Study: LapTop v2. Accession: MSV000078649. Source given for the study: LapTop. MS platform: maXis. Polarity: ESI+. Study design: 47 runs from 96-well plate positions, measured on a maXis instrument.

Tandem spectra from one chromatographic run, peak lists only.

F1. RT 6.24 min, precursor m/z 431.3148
m/z | Int.
--- | ---
429.3937 | 22
429.3210 | 100
428.7781 | 23
428.2662 | 29
415.2997 | 31
413.2661 | 20
411.3631 | 19
393.3524 | 26
382.2870 | 19
349.1646 | 20
329.1133 | 20
295.7647 | 21
283.1562 | 22
271.2079 | 23
229.1340 | 20
177.1134 | 30
159.1203 | 32
157.0988 | 24
123.0842 | 21
96.0940 | 21
95.0869 | 21
65.0704 | 19

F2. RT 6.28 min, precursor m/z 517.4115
m/z | Int.
--- | ---
515.3658 | 85
515.2853 | 80
498.4028 | 73
497.2697 | 87
455.2796 | 100
415.1820 | 73
400.2816 | 76
384.9239 | 80
336.2401 | 75
241.9260 | 83
233.1093 | 96
227.1308 | 73
205.1185 | 96
196.1424 | 69
191.1064 | 100
184.0690 | 69
165.0696 | 76
164.0874 | 76
163.1484 | 80
161.1308 | 83
147.1145 | 70
121.0672 | 73

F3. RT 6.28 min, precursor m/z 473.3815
m/z | Int.
--- | ---
471.3389 | 99
448.7688 | 64
403.4388 | 60
371.2785 | 62
334.2631 | 63
314.8800 | 68
313.2554 | 66
299.2012 | 64
285.2378 | 60
244.1730 | 58
217.1578 | 81
203.0334 | 62
189.1541 | 60
188.1490 | 100
165.0693 | 69
151.1529 | 65
149.1329 | 88
133.1043 | 58
129.0711 | 66
121.0694 | 57
95.0810 | 63
93.9115 | 57

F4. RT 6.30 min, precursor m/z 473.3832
m/z | Int.
--- | ---
471.2851 | 61
302.1735 | 63
213.1582 | 64
203.1127 | 63
201.1676 | 61
196.1395 | 80
185.1037 | 64
179.1436 | 63
176.1275 | 64
173.0926 | 61
167.0864 | 73
151.1577 | 58
149.1426 | 58
147.1166 | 75
145.1131 | 76
137.1308 | 100
131.0851 | 100
123.1150 | 61
123.0797 | 60
120.0907 | 58
110.1048 | 58
55.9605 | 66

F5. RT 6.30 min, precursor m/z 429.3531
m/z | Int.
--- | ---
407.2340 | 61
392.3521 | 61
373.2812 | 60
359.2460 | 58
302.3127 | 58
302.1838 | 62
293.1745 | 64
262.1742 | 61
246.0414 | 61
241.1625 | 81
212.0656 | 61
191.0734 | 63
178.2026 | 64
175.1392 | 58
169.0611 | 63
149.1366 | 68
145.1026 | 57
144.0911 | 65
125.0777 | 63
121.0961 | 100
95.0859 | 61
60.9106 | 68

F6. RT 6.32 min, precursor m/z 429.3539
m/z | Int.
--- | ---
413.3002 | 68
407.2102 | 64
406.2477 | 60
373.2969 | 58
324.8737 | 74
303.3675 | 54
293.2088 | 56
264.9767 | 86
262.7253 | 72
244.1336 | 64
216.1861 | 72
201.0916 | 58
193.1075 | 59
189.0284 | 56
186.1333 | 61
173.1319 | 100
143.0899 | 54
135.1147 | 65
128.0626 | 59
119.0859 | 56
109.0329 | 53
93.0771 | 65

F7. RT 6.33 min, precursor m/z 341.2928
m/z | Int.
--- | ---
305.3658 | 53
263.1574 | 66
255.2276 | 51
254.7227 | 70
238.1274 | 66
205.1870 | 79
197.0235 | 58
196.1257 | 53
189.0503 | 62
163.0804 | 83
160.0623 | 77
153.0241 | 55
145.1051 | 55
138.8782 | 53
136.1151 | 49
133.0470 | 57
119.0865 | 61
105.0346 | 100
95.9634 | 49
93.0924 | 61
91.0527 | 51
80.9350 | 64

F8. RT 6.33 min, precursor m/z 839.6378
m/z | Int.
--- | ---
837.5366 | 100
836.5556 | 78
836.5140 | 86
835.5402 | 48
695.4393 | 46
693.4346 | 48
689.3890 | 49
491.3059 | 48
463.3431 | 46
459.3127 | 49
436.2555 | 62
425.2343 | 58
355.1801 | 55
353.2340 | 58
295.1461 | 67
229.1548 | 50
208.0769 | 47
173.1332 | 54
172.1365 | 48
159.1165 | 55
152.1129 | 73
121.1044 | 45

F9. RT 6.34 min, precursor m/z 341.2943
m/z | Int.
--- | ---
337.8429 | 47
328.0967 | 74
302.2704 | 58
299.7932 | 44
247.0970 | 51
239.1770 | 40
236.1523 | 39
221.0373 | 34
213.0486 | 59
211.1401 | 38
207.0484 | 66
205.1129 | 38
201.1677 | 41
201.0718 | 39
196.1396 | 38
163.0725 | 42
135.0592 | 44
133.0286 | 46
105.0561 | 34
105.0333 | 100
104.9501 | 58
91.0527 | 49

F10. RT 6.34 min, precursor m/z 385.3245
m/z | Int.
--- | ---
315.1978 | 100
284.1776 | 76
270.8254 | 78
245.0445 | 79
211.8689 | 78
211.1632 | 91
209.0475 | 79
165.0415 | 84
162.1066 | 79
159.1077 | 95
159.0676 | 83
158.1160 | 88
153.0561 | 86
153.0241 | 78
130.0841 | 79
121.0257 | 84
119.0843 | 91
111.0479 | 74
109.0635 | 78
104.0861 | 81
91.9124 | 90
46.0438 | 91

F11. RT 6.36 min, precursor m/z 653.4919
m/z | Int.
--- | ---
651.3981 | 99
650.3790 | 34
649.4542 | 41
616.4296 | 29
493.3311 | 36
468.3216 | 32
464.3452 | 27
387.1859 | 28
366.1467 | 37
355.2848 | 92
341.2629 | 36
325.2044 | 47
262.1756 | 42
236.1186 | 31
211.0918 | 30
204.1088 | 40
189.9262 | 28
184.0734 | 100
175.1103 | 40
173.0979 | 43
168.0827 | 30
135.0823 | 39

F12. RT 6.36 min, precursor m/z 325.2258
m/z | Int.
--- | ---
318.1877 | 45
269.1411 | 100
264.2680 | 43
223.8576 | 47
223.8189 | 34
212.0829 | 41
211.0648 | 40
200.0803 | 49
195.1683 | 31
189.1650 | 42
171.1125 | 42
171.0110 | 40
161.1433 | 43
161.0095 | 36
148.0445 | 33
144.0887 | 36
133.1363 | 33
111.0101 | 31
107.0567 | 39
98.9784 | 40
82.1163 | 32
80.0909 | 32

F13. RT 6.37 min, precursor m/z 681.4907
m/z | Int.
--- | ---
679.4377 | 51
678.4802 | 32
677.4784 | 39
663.4197 | 22
495.3329 | 12
494.3247 | 18
493.3307 | 36
490.2921 | 12
479.3155 | 12
435.3078 | 14
385.1840 | 12
377.2713 | 14
326.2021 | 23
325.1964 | 25
211.0950 | 22
186.0789 | 14
185.0710 | 23
184.0744 | 100
159.1126 | 15
155.1418 | 25
147.0493 | 12
124.9991 | 16

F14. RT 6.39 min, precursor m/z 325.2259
m/z | Int.
--- | ---
270.1483 | 60
269.1686 | 33
269.1376 | 100
263.1023 | 38
255.1003 | 41
225.0493 | 37
213.0862 | 56
205.1013 | 42
199.1307 | 45
194.0452 | 53
171.1021 | 63
161.1408 | 38
154.0712 | 53
144.0887 | 54
142.0811 | 34
133.1042 | 33
131.0884 | 51
128.9728 | 42
121.0234 | 49
105.0682 | 46
103.0640 | 45
93.0727 | 54

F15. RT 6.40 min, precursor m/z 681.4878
m/z | Int.
--- | ---
679.4221 | 76
678.4758 | 78
677.4674 | 36
663.4371 | 16
565.3654 | 21
495.3451 | 20
494.3300 | 13
493.3311 | 80
379.2625 | 14
376.2443 | 28
367.2097 | 19
365.1353 | 21
355.2812 | 22
325.1921 | 23
227.1221 | 15
184.0740 | 100
155.1072 | 14
145.1019 | 19
135.1163 | 19
119.0856 | 16
107.0815 | 24
66.0267 | 13

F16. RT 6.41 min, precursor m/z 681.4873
m/z | Int.
--- | ---
679.4373 | 100
678.4780 | 53
678.4225 | 27
677.4774 | 44
664.4121 | 17
521.3541 | 16
495.3416 | 15
494.3434 | 16
493.3314 | 81
475.3071 | 27
377.2492 | 20
376.2434 | 26
367.2092 | 18
352.2560 | 26
337.1817 | 18
227.1413 | 23
211.0925 | 18
197.1352 | 16
184.0736 | 52
175.1452 | 16
124.9999 | 20
123.0423 | 17

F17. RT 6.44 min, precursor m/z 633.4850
m/z | Int.
--- | ---
631.4525 | 100
631.4169 | 64
630.3943 | 31
575.4109 | 26
574.4037 | 31
573.3987 | 33
569.4171 | 23
490.2796 | 30
471.3454 | 23
410.1570 | 23
396.2618 | 27
355.2684 | 34
335.1819 | 25
334.2124 | 24
321.2410 | 26
317.1705 | 55
251.1585 | 26
235.1267 | 38
209.1540 | 24
177.0975 | 27
171.1064 | 23
145.1004 | 45

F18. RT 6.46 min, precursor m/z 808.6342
m/z | Int.
--- | ---
806.5005 | 4
805.5124 | 4
790.5585 | 5
772.6414 | 4
763.5204 | 5
650.4479 | 5
563.3167 | 4
496.3391 | 6
487.3513 | 4
483.2928 | 4
423.2436 | 4
383.2090 | 4
355.2841 | 9
286.9870 | 4
275.2067 | 5
211.1435 | 6
185.0749 | 8
184.0737 | 100
166.0676 | 4
157.0983 | 5
149.0926 | 6
124.9997 | 10

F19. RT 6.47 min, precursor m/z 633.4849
m/z | Int.
--- | ---
631.4149 | 100
630.2988 | 33
630.2311 | 55
574.3482 | 33
513.3683 | 39
355.2325 | 30
319.1839 | 58
317.1699 | 50
278.1966 | 32
275.0766 | 32
235.1510 | 31
227.1965 | 32
191.1078 | 39
185.0930 | 40
184.0771 | 39
167.1034 | 35
149.1367 | 41
149.0986 | 47
140.1207 | 37
125.0968 | 36
121.0978 | 48
107.0835 | 40

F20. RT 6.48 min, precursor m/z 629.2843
m/z | Int.
--- | ---
627.3960 | 35
625.3632 | 42
507.1998 | 38
423.3170 | 46
410.1313 | 40
409.1266 | 65
387.2953 | 35
379.2918 | 43
333.1707 | 42
331.2341 | 46
261.1096 | 100
235.2240 | 38
225.1638 | 45
175.1129 | 56
173.1266 | 38
171.1182 | 47
163.0736 | 40
158.0734 | 47
151.1111 | 47
147.0807 | 49
130.0675 | 36
105.0682 | 41

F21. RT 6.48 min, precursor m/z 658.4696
m/z | Int.
--- | ---
656.4583 | 28
655.4463 | 53
643.4490 | 19
639.4240 | 22
483.3574 | 22
473.3623 | 61
453.3455 | 19
450.3007 | 31
438.3418 | 19
433.3034 | 19
387.2392 | 38
369.2225 | 27
369.1919 | 18
355.2851 | 26
267.1790 | 20
227.1301 | 25
183.1097 | 22
177.1127 | 20
171.1053 | 31
168.1079 | 28
167.1071 | 100
107.0835 | 19

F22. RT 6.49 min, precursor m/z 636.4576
m/z | Int.
--- | ---
634.4266 | 29
634.3258 | 37
633.4329 | 64
633.3219 | 100
633.2499 | 15
601.4030 | 14
451.3221 | 14
407.3330 | 13
405.2554 | 15
355.2876 | 17
335.1893 | 17
321.2557 | 14
317.1738 | 27
311.2555 | 18
283.1693 | 16
249.1454 | 14
223.1382 | 12
171.1042 | 30
161.0928 | 12
121.1000 | 16
119.0886 | 16
111.0782 | 15

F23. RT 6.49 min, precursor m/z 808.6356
m/z | Int.
--- | ---
806.5709 | 10
806.4626 | 7
805.5499 | 13
805.4344 | 7
719.4742 | 7
690.4942 | 8
650.4440 | 12
503.2874 | 7
465.3113 | 6
355.2795 | 8
349.1807 | 7
305.1627 | 9
291.1944 | 7
255.1289 | 6
214.1295 | 6
211.0898 | 7
185.0799 | 7
184.0737 | 100
142.0882 | 6
137.0632 | 7
124.9989 | 12
121.1043 | 10

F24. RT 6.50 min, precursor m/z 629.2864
m/z | Int.
--- | ---
627.4158 | 27
575.4208 | 17
508.1926 | 20
409.1251 | 47
401.2530 | 17
333.1653 | 27
317.1743 | 44
285.2143 | 17
269.2503 | 15
261.1125 | 100
229.1609 | 23
227.1485 | 17
191.0679 | 16
163.0794 | 21
159.1140 | 18
159.0726 | 15
147.1156 | 17
144.0912 | 20
135.1152 | 17
133.0990 | 19
121.0997 | 21
105.0360 | 25

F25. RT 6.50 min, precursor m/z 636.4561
m/z | Int.
--- | ---
634.5057 | 24
634.4282 | 95
634.3294 | 75
633.4252 | 92
633.3271 | 100
576.7000 | 19
452.3186 | 20
451.3349 | 24
433.3146 | 19
429.2539 | 18
399.2638 | 18
355.2964 | 20
321.2442 | 19
318.1738 | 28
317.1720 | 95
311.1472 | 27
263.1831 | 18
251.1962 | 19
223.1297 | 23
212.8773 | 18
147.1194 | 27
135.1124 | 20

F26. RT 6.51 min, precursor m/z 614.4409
m/z | Int.
--- | ---
612.4030 | 55
611.4048 | 86
611.3447 | 68
606.0168 | 62
531.3890 | 54
517.3317 | 57
453.3318 | 54
450.2993 | 60
439.3635 | 53
435.3210 | 68
423.3212 | 51
377.2375 | 100
365.2200 | 68
325.1935 | 75
260.0792 | 56
255.1799 | 71
216.1422 | 68
195.0999 | 80
189.1612 | 74
159.8887 | 51
159.0826 | 82
112.0518 | 52

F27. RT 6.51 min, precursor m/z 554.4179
m/z | Int.
--- | ---
552.8355 | 19
552.3442 | 86
551.4045 | 35
551.3438 | 100
499.3739 | 28
433.2431 | 20
407.2823 | 22
371.2211 | 23
303.2877 | 22
293.1371 | 20
292.2662 | 21
277.1583 | 27
254.0154 | 23
245.1405 | 26
239.1872 | 19
227.1223 | 22
184.0700 | 30
182.1236 | 20
174.0882 | 20
165.1284 | 30
151.1138 | 19
147.1194 | 24

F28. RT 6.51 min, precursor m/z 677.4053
m/z | Int.
--- | ---
675.4711 | 96
675.3832 | 69
619.4548 | 22
562.0759 | 21
558.3979 | 27
557.4031 | 24
521.3176 | 23
505.3268 | 32
490.2705 | 23
457.2803 | 26
366.1428 | 24
365.1282 | 22
239.0826 | 30
221.0786 | 27
187.1074 | 22
185.0821 | 23
184.0740 | 100
173.1367 | 32
151.0723 | 28
147.0794 | 23
145.1003 | 24
123.0378 | 23

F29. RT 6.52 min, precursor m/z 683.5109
m/z | Int.
--- | ---
681.4337 | 100
680.4283 | 15
679.4579 | 11
664.4265 | 16
663.4164 | 11
615.4079 | 12
496.3383 | 10
495.3501 | 17
417.3218 | 15
397.2290 | 13
345.1999 | 12
321.1852 | 11
249.1703 | 13
232.2145 | 10
227.1259 | 19
184.0711 | 23
171.1104 | 12
161.1333 | 14
157.0982 | 14
133.0974 | 12
125.0957 | 18
107.0816 | 17

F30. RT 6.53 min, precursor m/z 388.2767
m/z | Int.
--- | ---
319.2461 | 16
318.3514 | 16
278.1327 | 15
276.1202 | 100
261.1388 | 14
254.1424 | 15
222.2394 | 14
216.0976 | 26
195.1185 | 14
194.1144 | 27
183.1207 | 27
177.1161 | 15
176.1098 | 39
167.1303 | 16
133.1044 | 16
105.0762 | 30
105.0629 | 16
103.0338 | 16
97.1006 | 14
96.0843 | 16
95.0889 | 16
93.0685 | 15
